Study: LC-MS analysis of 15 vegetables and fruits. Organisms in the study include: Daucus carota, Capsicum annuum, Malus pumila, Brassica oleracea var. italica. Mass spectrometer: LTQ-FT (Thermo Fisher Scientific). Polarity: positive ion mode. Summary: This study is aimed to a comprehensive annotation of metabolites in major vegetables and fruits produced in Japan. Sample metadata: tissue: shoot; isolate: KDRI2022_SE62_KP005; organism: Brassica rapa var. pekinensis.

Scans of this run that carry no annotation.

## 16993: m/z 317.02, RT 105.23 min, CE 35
[177.95, 0.086]
[244.95, 0.102]
[255.08, 0.096]
[256.66, 0.164]
[258.92, 0.144]
[269.08, 0.136]
[270.82, 0.089]
[272.79, 0.313]
[273.75, 0.226]
[274.93, 0.184]
[275.90, 1.000]
[276.70, 0.102]
[281.06, 0.165]
[286.53, 0.222]
[287.24, 0.186]
[288.61, 0.310]
[289.28, 0.175]
[289.94, 0.120]
[292.84, 0.154]
[293.68, 0.261]
[294.56, 0.113]
[296.08, 0.515]
[296.95, 0.104]
[298.71, 0.444]
[299.31, 0.261]
[301.68, 0.176]
[305.14, 0.208]
[307.47, 0.356]

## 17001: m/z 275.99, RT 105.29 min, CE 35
[169.91, 0.535]
[173.87, 0.943]
[181.87, 0.121]
[187.91, 0.044]
[197.91, 0.284]
[199.89, 0.485]
[209.94, 0.298]
[215.88, 0.358]
[216.97, 0.060]
[217.89, 0.110]
[227.89, 1.000]
[234.91, 0.058]
[239.92, 0.099]
[245.85, 0.173]
[257.93, 0.509]

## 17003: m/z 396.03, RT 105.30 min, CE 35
[234.02, 0.055]
[275.99, 1.000]
[305.91, 0.578]
[366.02, 0.055]
[368.00, 0.046]
[372.85, 0.046]
[374.81, 0.043]
[377.92, 0.140]
[386.57, 0.058]

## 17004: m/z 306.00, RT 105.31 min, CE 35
[185.85, 0.074]
[210.00, 0.142]
[227.92, 0.321]
[239.95, 0.480]
[257.71, 0.136]
[269.90, 0.202]
[275.76, 0.046]
[285.07, 0.067]
[287.92, 1.000]

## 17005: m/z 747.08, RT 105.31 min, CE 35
[310.34, 0.153]
[439.84, 0.116]
[481.03, 0.116]
[492.96, 0.611]
[545.27, 0.407]
[584.85, 0.311]
[593.94, 0.481]
[610.79, 0.126]
[619.19, 0.088]
[670.07, 0.249]
[673.92, 0.471]
[688.52, 0.088]
[717.12, 0.304]
[717.74, 0.209]
[723.37, 0.180]
[728.64, 0.119]
[737.24, 1.000]

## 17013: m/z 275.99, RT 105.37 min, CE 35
[169.89, 0.537]
[173.97, 0.889]
[181.84, 0.132]
[197.85, 0.309]
[199.42, 0.062]
[200.04, 0.377]
[203.96, 0.042]
[209.87, 0.302]
[215.87, 0.337]
[217.84, 0.094]
[227.85, 1.000]
[239.88, 0.091]
[245.95, 0.180]
[257.92, 0.523]

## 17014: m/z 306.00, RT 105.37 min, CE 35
[185.90, 0.064]
[209.89, 0.125]
[227.91, 0.326]
[239.92, 0.487]
[257.81, 0.093]
[269.87, 0.154]
[287.90, 1.000]

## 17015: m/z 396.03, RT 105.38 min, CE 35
[233.97, 0.114]
[275.89, 1.000]
[287.95, 0.101]
[306.02, 0.720]
[318.82, 0.042]
[336.00, 0.110]
[337.88, 0.049]
[351.14, 0.040]
[351.98, 0.047]
[365.63, 0.117]
[366.59, 0.044]
[377.85, 0.333]
[380.92, 0.109]
[386.39, 0.083]
[387.19, 0.085]
[392.03, 0.052]
[395.80, 0.092]

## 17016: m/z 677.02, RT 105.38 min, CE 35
[388.38, 0.087]
[530.24, 0.044]
[532.25, 0.160]
[560.97, 0.083]
[578.81, 0.041]
[579.79, 0.107]
[596.70, 0.101]
[600.89, 0.085]
[609.01, 0.071]
[617.24, 0.186]
[618.47, 0.075]
[628.84, 0.085]
[634.79, 0.084]
[635.95, 0.233]
[638.56, 0.139]
[640.64, 0.140]
[642.42, 0.201]
[648.47, 0.172]
[652.24, 0.130]
[654.21, 0.071]
[656.19, 0.100]
[658.28, 1.000]
[659.15, 0.353]
[661.51, 0.168]
[667.62, 0.377]
[671.61, 0.110]
[676.79, 0.149]

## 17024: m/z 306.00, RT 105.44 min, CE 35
[185.88, 0.074]
[209.97, 0.118]
[227.85, 0.378]
[239.91, 0.430]
[257.72, 0.111]
[269.99, 0.180]
[275.65, 0.054]
[287.89, 1.000]
[296.83, 0.050]

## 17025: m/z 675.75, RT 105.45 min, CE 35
[316.38, 0.105]
[336.04, 0.311]
[354.87, 0.177]
[371.00, 0.121]
[408.61, 0.146]
[410.86, 0.089]
[468.06, 0.239]
[478.75, 0.117]
[503.20, 0.090]
[556.89, 0.231]
[568.50, 0.109]
[577.30, 0.562]
[589.89, 0.233]
[614.45, 0.066]
[617.50, 0.097]
[624.40, 0.271]
[630.54, 0.177]
[634.99, 1.000]
[650.52, 0.123]
[652.03, 0.605]
[654.87, 0.232]
[656.01, 0.426]
[657.22, 0.637]
[665.90, 0.366]

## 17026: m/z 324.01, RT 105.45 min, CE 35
[233.96, 0.183]
[268.12, 1.000]
[269.97, 0.040]
[287.98, 0.100]
[305.86, 0.102]

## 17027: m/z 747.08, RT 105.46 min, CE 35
[312.32, 0.301]
[563.13, 0.220]
[622.12, 0.177]
[626.79, 0.291]
[633.78, 0.441]
[655.76, 0.118]
[657.98, 0.452]
[658.64, 0.247]
[662.66, 0.193]
[665.79, 0.588]
[669.73, 0.439]
[670.34, 0.290]
[692.79, 0.101]
[703.80, 0.429]
[708.94, 1.000]
[713.46, 0.222]
[729.00, 0.401]
[733.27, 0.267]
[738.02, 0.250]

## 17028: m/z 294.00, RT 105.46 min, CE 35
[173.82, 0.040]
[203.83, 0.046]
[233.97, 0.209]
[257.89, 0.057]
[275.91, 1.000]
[284.68, 0.068]

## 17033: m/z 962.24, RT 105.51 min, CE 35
[461.20, 1.000]

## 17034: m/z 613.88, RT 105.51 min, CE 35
[314.98, 0.247]
[425.82, 0.341]
[443.83, 0.121]
[522.98, 0.157]
[531.72, 0.103]
[553.44, 1.000]
[576.42, 0.533]

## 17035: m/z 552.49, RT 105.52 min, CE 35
[278.98, 0.662]
[472.46, 0.301]
[513.56, 0.785]
[521.99, 0.236]
[534.89, 1.000]
[535.67, 0.177]
[537.43, 0.840]
[541.90, 0.177]

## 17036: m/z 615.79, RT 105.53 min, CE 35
[537.63, 0.394]
[557.16, 0.136]
[566.95, 1.000]
[575.54, 0.563]
[584.29, 0.304]
[598.03, 0.513]

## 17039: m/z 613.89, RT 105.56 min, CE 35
[524.06, 0.358]
[537.57, 0.466]
[542.51, 0.192]
[545.17, 0.862]
[550.87, 1.000]
[568.78, 0.229]
[593.97, 0.359]
[613.83, 0.578]

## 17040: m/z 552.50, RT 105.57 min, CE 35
[373.24, 0.633]
[536.54, 1.000]
